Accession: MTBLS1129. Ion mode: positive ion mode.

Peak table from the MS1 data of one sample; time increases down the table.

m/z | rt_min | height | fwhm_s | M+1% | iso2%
189.113 | 10.64 | 4.2e3 | 4 | - | -
359.818 | 10.64 | 4.1e3 | 11 | - | -
117.959 | 10.64 | 4.0e3 | 8 | - | -
94.965 | 10.64 | 4.0e3 | 7 | - | -
246.861 | 10.64 | 1.8e4 | 5 | - | -
261.888 | 10.64 | 1.4e4 | 2 | - | -
149.956 | 10.64 | 8.7e3 | 6 | - | -
125.082 | 10.64 | 8.1e3 | 6 | - | -
99.513 | 10.64 | 7.8e3 | 6 | - | -
294.864 | 10.64 | 6.7e3 | 5 | - | -
279.096 | 10.64 | 5.4e3 | 3 | - | -
295.869 | 10.64 | 5.0e3 | 5 | - | -
195.993 | 10.64 | 4.8e3 | 12 | - | -
378.814 | 10.64 | 4.4e3 | 7 | - | -
213.888 | 10.64 | 4.3e3 | 4 | - | -
100.510 | 10.64 | 3.1e3 | 5 | - | -
220.862 | 10.64 | 2.7e3 | 3 | - | -
253.838 | 10.64 | 2.6e3 | 3 | - | -
165.113 | 10.65 | 6.5e3 | 5 | - | -
304.892 | 10.65 | 5.1e3 | 15 | - | -
147.970 | 10.65 | 4.7e3 | 8 | - | -
339.902 | 10.65 | 3.5e3 | 2 | - | -
199.189 | 10.65 | 3.3e3 | 4 | - | -
69.994 | 10.65 | 3.0e3 | 4 | - | -
68.993 | 10.66 | 1.9e4 | 10 | - | -
136.463 | 10.66 | 8.8e3 | 8 | - | -
278.894 | 10.66 | 8.5e3 | 7 | - | -
186.955 | 10.66 | 6.3e3 | 7 | - | -
127.457 | 10.66 | 5.8e3 | 7 | - | -
156.985 | 10.66 | 5.6e3 | 2 | - | -
204.968 | 10.66 | 2.9e3 | 6 | - | -
167.548 | 10.66 | 2.9e3 | 14 | - | -
127.967 | 10.66 | 1.2e4 | 9 | - | -
262.919 | 10.66 | 3.4e3 | 6 | - | -
275.888 | 10.67 | 1.9e4 | 4 | - | -
61.008 | 10.67 | 5.0e3 | 9 | - | -
88.509 | 10.67 | 4.9e3 | 10 | - | -
112.956 | 10.67 | 1.7e4 | 12 | - | -
81.521 | 10.67 | 1.5e4 | 9 | - | -
118.065 | 10.67 | 9.4e3 | 12 | - | -
90.008 | 10.67 | 8.3e3 | 11 | - | -
223.990 | 10.67 | 3.9e3 | 5 | - | -
189.960 | 10.67 | 3.1e3 | 3 | - | -
98.513 | 10.68 | 1.5e4 | 13 | - | -
176.971 | 10.68 | 1.2e4 | 26 | - | -
236.939 | 10.68 | 6.1e3 | 6 | - | -
129.067 | 10.69 | 1.2e4 | 8 | - | -
244.946 | 10.69 | 5.0e3 | 11 | - | -
299.912 | 10.69 | 3.6e3 | 6 | - | -
115.978 | 10.70 | 1.9e4 | 10 | - | -
167.012 | 10.70 | 1.5e4 | 27 | - | -
297.874 | 10.70 | 6.4e3 | 10 | - | -
215.924 | 10.70 | 5.3e3 | 3 | - | -
82.014 | 10.70 | 4.3e3 | 17 | - | -
325.870 | 10.70 | 3.0e3 | 14 | - | -
380.797 | 10.70 | 2.7e3 | 10 | - | -
56.966 | 10.70 | 2.6e3 | 16 | - | -
171.992 | 10.70 | 2.0e4 | 28 | - | -
208.943 | 10.70 | 1.6e4 | 19 | - | -
344.877 | 10.70 | 2.7e3 | 3 | - | -
348.825 | 10.71 | 5.8e3 | 12 | - | -
388.842 | 10.71 | 5.3e3 | 13 | - | -
237.907 | 10.71 | 5.2e3 | 9 | - | -
417.847 | 10.71 | 4.9e3 | 10 | - | -
365.828 | 10.71 | 4.0e3 | 12 | - | -
372.870 | 10.71 | 3.5e3 | 12 | - | -
449.778 | 10.71 | 3.5e3 | 5 | 32 | -
477.777 | 10.71 | 3.4e3 | 8 | - | -
344.871 | 10.71 | 2.6e3 | 9 | - | -
264.873 | 10.71 | 5.8e3 | 14 | - | -
321.898 | 10.71 | 3.4e3 | 26 | - | -
345.821 | 10.71 | 2.9e3 | 9 | - | -
226.955 | 10.71 | 2.8e3 | 14 | - | -
248.900 | 10.72 | 2.0e4 | 14 | - | -
404.815 | 10.72 | 4.6e3 | 11 | - | -
318.793 | 10.72 | 4.0e3 | 8 | - | -
218.868 | 10.72 | 2.6e3 | 7 | - | -
246.864 | 10.72 | 1.9e4 | 4 | - | -
363.790 | 10.72 | 1.2e4 | 12 | 14 | -
285.892 | 10.72 | 9.7e3 | 14 | - | -
305.899 | 10.72 | 8.4e3 | 25 | - | -
215.927 | 10.72 | 5.8e3 | 9 | - | -
148.976 | 10.72 | 5.5e3 | 18 | - | -
191.940 | 10.72 | 5.4e3 | 21 | - | -
202.895 | 10.72 | 4.6e3 | 14 | - | -
465.754 | 10.72 | 4.3e3 | 9 | - | -
154.004 | 10.72 | 3.8e3 | 17 | - | -
228.895 | 10.72 | 3.7e3 | 6 | - | -
298.878 | 10.72 | 3.6e3 | 9 | - | -
227.945 | 10.72 | 3.4e3 | 14 | - | -
246.861 | 10.73 | 1.9e4 | 7 | - | -
72.937 | 10.73 | 5.3e3 | 15 | - | -
332.851 | 10.73 | 3.4e3 | 11 | - | -
320.829 | 10.74 | 7.6e3 | 11 | - | -
274.900 | 10.74 | 3.5e3 | 7 | - | -
243.922 | 10.74 | 5.2e3 | 10 | - | -
175.535 | 10.74 | 4.5e3 | 18 | - | -
252.975 | 10.75 | 4.4e3 | 8 | - | -
252.971 | 10.75 | 4.0e3 | 5 | - | -
199.976 | 10.77 | 5.1e3 | 17 | - | -
203.904 | 10.77 | 3.8e3 | 15 | - | -
152.995 | 10.78 | 6.1e3 | 25 | - | -
155.991 | 10.79 | 7.6e3 | 19 | - | -
295.880 | 10.81 | 3.0e3 | 28 | - | -
166.470 | 10.81 | 2.7e3 | 26 | - | -
274.951 | 10.81 | 2.8e3 | 8 | - | -
423.805 | 10.82 | 2.9e3 | 6 | - | -
318.898 | 10.83 | 6.7e3 | 19 | 14 | -
334.871 | 10.83 | 6.6e3 | 14 | - | -
218.977 | 10.83 | 4.4e3 | 3 | - | -
236.942 | 10.84 | 5.5e3 | 3 | - | -
217.997 | 10.84 | 2.9e3 | 4 | - | -
145.956 | 10.85 | 3.1e3 | 25 | - | -
215.924 | 10.85 | 3.1e3 | 4 | - | -
234.949 | 10.88 | 4.1e3 | 4 | - | -
272.926 | 10.88 | 3.7e3 | 6 | - | -
231.904 | 10.89 | 4.0e3 | 6 | - | -
218.977 | 10.90 | 5.5e3 | 2 | - | -
234.946 | 10.90 | 3.9e3 | 2 | - | -
288.920 | 10.90 | 3.3e3 | 6 | - | -
278.932 | 10.90 | 2.8e3 | 2 | - | -
236.939 | 10.91 | 5.7e3 | 4 | - | -
252.968 | 10.93 | 2.8e3 | 3 | - | -
200.995 | 10.94 | 2.2e4 | 26 | - | -
323.878 | 10.94 | 3.5e3 | 30 | - | -
236.070 | 10.95 | 9.8e3 | 3 | - | -
190.967 | 10.95 | 2.7e3 | 23 | - | -
217.997 | 10.97 | 3.6e3 | 3 | - | -
239.966 | 10.99 | 3.0e3 | 14 | - | -
352.881 | 10.99 | 2.7e3 | 23 | - | -
279.092 | 10.99 | 5.9e3 | 55 | 19 | -
219.899 | 10.99 | 5.6e3 | 12 | - | -
220.023 | 10.99 | 3.8e3 | 6 | - | -
257.979 | 11.00 | 5.3e3 | 12 | - | -
336.909 | 11.00 | 4.8e3 | 34 | - | -
88.953 | 11.00 | 1.8e4 | 1 | - | -
188.921 | 11.00 | 1.2e4 | 2 | - | -
350.834 | 11.00 | 8.0e3 | 1 | - | -
77.038 | 11.00 | 7.3e3 | 1 | - | -
368.842 | 11.00 | 4.9e3 | 2 | - | -
236.939 | 11.01 | 7.3e3 | 5 | - | -
307.906 | 11.01 | 4.0e3 | 55 | - | -
288.920 | 11.02 | 2.6e3 | 4 | - | -
236.942 | 11.03 | 5.7e3 | 4 | - | -
279.907 | 11.03 | 3.6e3 | 3 | - | -
218.974 | 11.04 | 6.1e3 | 25 | - | -
259.895 | 11.05 | 5.2e3 | 9 | - | -
234.949 | 11.05 | 3.6e3 | 2 | - | -
278.935 | 11.07 | 3.8e3 | 13 | - | -
272.933 | 11.09 | 2.7e3 | 5 | - | -
279.907 | 11.10 | 3.7e3 | 2 | - | -
255.945 | 11.12 | 8.8e3 | 3 | 17 | -
217.997 | 11.12 | 3.8e3 | 11 | - | -
354.920 | 11.14 | 4.3e3 | 46 | - | -
255.942 | 11.15 | 8.7e3 | 6 | - | -
216.086 | 11.15 | 3.0e3 | 4 | - | -
247.894 | 11.16 | 3.3e3 | 3 | - | -
185.558 | 11.16 | 3.0e3 | 15 | - | -
231.904 | 11.19 | 2.7e3 | 12 | - | -
155.976 | 11.20 | 3.5e3 | 12 | - | -
279.910 | 11.21 | 4.0e3 | 1 | - | -
236.073 | 11.23 | 2.2e4 | 2 | - | -
279.907 | 11.24 | 4.1e3 | 2 | - | -
219.899 | 11.24 | 3.8e3 | 3 | - | -
276.899 | 11.25 | 3.7e3 | 2 | 32 | -
260.925 | 11.25 | 4.8e3 | 17 | - | -
247.891 | 11.25 | 3.2e3 | 43 | - | -
231.904 | 11.27 | 2.6e3 | 4 | - | -
279.910 | 11.27 | 4.1e3 | 3 | - | -
274.961 | 11.29 | 2.9e3 | 6 | - | -
357.083 | 11.30 | 2.8e3 | 3 | - | -
255.942 | 11.30 | 8.0e3 | 5 | - | -
111.968 | 11.30 | 3.2e3 | 11 | - | -
231.907 | 11.31 | 2.8e3 | 3 | - | -
278.935 | 11.31 | 4.0e3 | 17 | - | -
276.899 | 11.31 | 3.2e3 | 4 | - | -
254.997 | 11.33 | 6.3e3 | 35 | - | -
276.895 | 11.33 | 3.3e3 | 6 | - | -
357.077 | 11.33 | 2.9e3 | 2 | - | -
279.907 | 11.33 | 4.2e3 | 8 | - | -
217.997 | 11.34 | 3.7e3 | 13 | - | -
155.980 | 11.34 | 3.2e3 | 3 | - | -
165.044 | 11.35 | 2.7e3 | 3 | - | -
257.979 | 11.35 | 8.3e3 | 19 | - | -
255.942 | 11.38 | 8.1e3 | 6 | - | -
219.005 | 11.38 | 4.7e3 | 12 | - | -
165.045 | 11.41 | 3.0e3 | 3 | - | -
239.966 | 11.41 | 2.8e3 | 12 | - | -
273.951 | 11.42 | 2.2e4 | 3 | - | -
155.977 | 11.43 | 3.4e3 | 13 | - | -
216.086 | 11.43 | 2.6e3 | 4 | - | -
279.910 | 11.45 | 3.9e3 | 5 | - | -
276.899 | 11.45 | 2.8e3 | 12 | - | -
216.083 | 11.46 | 3.0e3 | 2 | - | -
218.000 | 11.47 | 3.1e3 | 2 | - | -
231.907 | 11.47 | 3.0e3 | 5 | - | -
257.975 | 11.48 | 8.6e3 | 8 | - | -
112.978 | 11.48 | 2.7e3 | 2 | - | -
219.008 | 11.49 | 4.2e3 | 3 | - | -
88.953 | 11.50 | 2.0e4 | 2 | - | -
77.038 | 11.50 | 1.3e4 | 3 | - | -
198.941 | 11.50 | 1.2e4 | 1 | - | -
231.910 | 11.50 | 8.4e3 | 4 | - | -
100.113 | 11.50 | 7.5e3 | 1 | - | -
280.098 | 11.50 | 7.4e3 | 3 | - | -
350.833 | 11.50 | 7.2e3 | 1 | - | -
368.846 | 11.50 | 5.5e3 | 1 | - | -
491.824 | 11.50 | 4.1e3 | 3 | - | -
187.927 | 11.50 | 3.2e3 | 2 | - | -
135.118 | 11.50 | 2.7e3 | 2 | - | -
236.939 | 11.51 | 5.8e3 | 6 | - | -
217.997 | 11.51 | 3.5e3 | 12 | - | -
216.086 | 11.51 | 2.9e3 | 7 | - | -
309.938 | 11.51 | 2.6e3 | 45 | - | -
255.945 | 11.51 | 9.7e3 | 17 | - | -
279.907 | 11.52 | 4.1e3 | 2 | - | -
278.935 | 11.53 | 3.2e3 | 1 | - | -
219.005 | 11.55 | 4.0e3 | 4 | - | -
220.166 | 11.55 | 3.1e3 | 10 | - | -
279.910 | 11.56 | 4.2e3 | 3 | - | -
279.907 | 11.59 | 4.2e3 | 5 | - | -
274.965 | 11.59 | 3.4e3 | 3 | - | -
236.939 | 11.59 | 4.6e3 | 14 | - | -
279.092 | 11.60 | 4.8e3 | 6 | - | -
231.907 | 11.60 | 3.0e3 | 3 | - | -
272.933 | 11.62 | 3.0e3 | 23 | - | -
279.096 | 11.62 | 4.9e3 | 5 | - | -
254.997 | 11.67 | 5.6e3 | 7 | - | -
278.935 | 11.67 | 3.2e3 | 8 | - | -
219.008 | 11.67 | 3.9e3 | 3 | - | -
274.961 | 11.68 | 4.0e3 | 5 | - | -
220.166 | 11.68 | 3.2e3 | 8 | - | -
216.086 | 11.68 | 2.8e3 | 5 | - | -
272.936 | 11.70 | 3.1e3 | 6 | - | -
255.942 | 11.71 | 8.4e3 | 2 | - | -
219.005 | 11.71 | 4.0e3 | 3 | - | -
279.907 | 11.72 | 4.0e3 | 3 | - | -
217.997 | 11.73 | 2.9e3 | 7 | - | -
156.040 | 11.76 | 3.1e3 | 2 | - | -
254.997 | 11.77 | 5.7e3 | 12 | - | -
236.942 | 11.77 | 4.3e3 | 5 | - | -
274.965 | 11.77 | 3.7e3 | 2 | - | -
257.979 | 11.77 | 1.1e4 | 19 | - | -
279.910 | 11.78 | 4.1e3 | 9 | - | -
255.945 | 11.78 | 8.9e3 | 7 | - | -
272.936 | 11.81 | 3.2e3 | 4 | - | -
231.907 | 11.81 | 3.6e3 | 6 | - | -
239.966 | 11.81 | 2.9e3 | 3 | - | -
279.092 | 11.83 | 5.2e3 | 9 | - | -
219.008 | 11.84 | 3.6e3 | 4 | - | -
216.089 | 11.84 | 2.7e3 | 4 | - | -
263.928 | 11.85 | 2.6e3 | 9 | - | -
279.096 | 11.86 | 5.3e3 | 4 | - | -
236.942 | 11.86 | 4.1e3 | 3 | - | -
278.932 | 11.86 | 2.7e3 | 2 | - | -
272.933 | 11.88 | 3.3e3 | 5 | - | -
274.961 | 11.90 | 4.1e3 | 13 | - | -
219.008 | 11.90 | 3.5e3 | 2 | - | -
236.942 | 11.91 | 4.1e3 | 2 | - | -
279.907 | 11.92 | 3.9e3 | 5 | - | -
165.044 | 11.92 | 3.0e3 | 3 | - | -
239.969 | 11.93 | 2.8e3 | 3 | - | -
231.907 | 11.95 | 3.7e3 | 3 | - | -
220.169 | 11.96 | 3.7e3 | 5 | - | -
